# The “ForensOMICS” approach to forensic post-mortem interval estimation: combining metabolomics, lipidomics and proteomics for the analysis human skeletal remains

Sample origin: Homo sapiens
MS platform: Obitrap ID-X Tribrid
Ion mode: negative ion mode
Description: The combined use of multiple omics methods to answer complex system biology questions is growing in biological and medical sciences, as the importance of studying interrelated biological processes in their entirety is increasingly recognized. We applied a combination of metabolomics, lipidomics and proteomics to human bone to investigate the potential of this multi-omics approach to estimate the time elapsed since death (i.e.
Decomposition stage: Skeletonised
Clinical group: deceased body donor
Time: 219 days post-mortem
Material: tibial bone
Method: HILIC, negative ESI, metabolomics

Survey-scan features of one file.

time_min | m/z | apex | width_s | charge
4.21 | 1135.665 | 3.0e4 | 6 | -
4.22 | 561.417 | 1.4e5 | 6 | 1
4.22 | 537.487 | 1.2e5 | 6 | 1
4.22 | 1113.636 | 6.5e4 | 6 | -
4.22 | 871.180 | 5.4e4 | 5 | 1
4.22 | 918.171 | 4.8e4 | 4 | 1
4.22 | 387.095 | 4.7e4 | 3 | -
4.22 | 1115.637 | 4.2e4 | 8 | -
4.22 | 495.367 | 4.2e4 | 4 | -
4.22 | 765.529 | 4.0e4 | 10 | -
4.22 | 917.170 | 4.0e4 | 5 | -
4.22 | 1177.641 | 3.6e4 | 5 | -
4.22 | 590.470 | 3.2e4 | 5 | -
4.22 | 557.342 | 3.0e4 | 5 | -
4.22 | 1079.646 | 3.0e4 | 5 | -
4.23 | 575.432 | 1.4e5 | 6 | 1
4.23 | 1052.604 | 5.9e4 | 5 | -
4.23 | 1123.665 | 5.6e4 | 5 | 1
4.23 | 469.127 | 3.1e4 | 12 | -
4.23 | 650.459 | 3.1e4 | 5 | -
4.24 | 1027.586 | 6.0e4 | 8 | 1
4.25 | 1003.836 | 7.1e4 | 5 | 1
4.25 | 845.563 | 3.8e4 | 9 | -
4.25 | 1051.602 | 3.2e4 | 7 | -
4.26 | 583.365 | 1.5e5 | 5 | 1
4.26 | 775.557 | 8.7e4 | 14 | -
4.26 | 600.464 | 8.5e4 | 7 | 1
4.26 | 1155.955 | 8.4e4 | 7 | 1
4.26 | 773.459 | 7.3e4 | 7 | -
4.26 | 1114.734 | 3.5e4 | 11 | 1
4.26 | 1182.720 | 2.7e4 | 3 | -
4.27 | 803.518 | 6.3e4 | 5 | 1
4.27 | 1029.852 | 4.2e4 | 6 | 1
4.27 | 873.514 | 3.7e4 | 6 | -
4.27 | 534.487 | 2.8e4 | 5 | -
4.28 | 1075.894 | 1.6e5 | 6 | 1
4.28 | 837.465 | 1.0e5 | 6 | 1
4.28 | 985.717 | 9.7e4 | 5 | 1
4.28 | 1104.705 | 8.6e4 | 7 | 1
4.28 | 505.330 | 6.9e4 | 16 | -
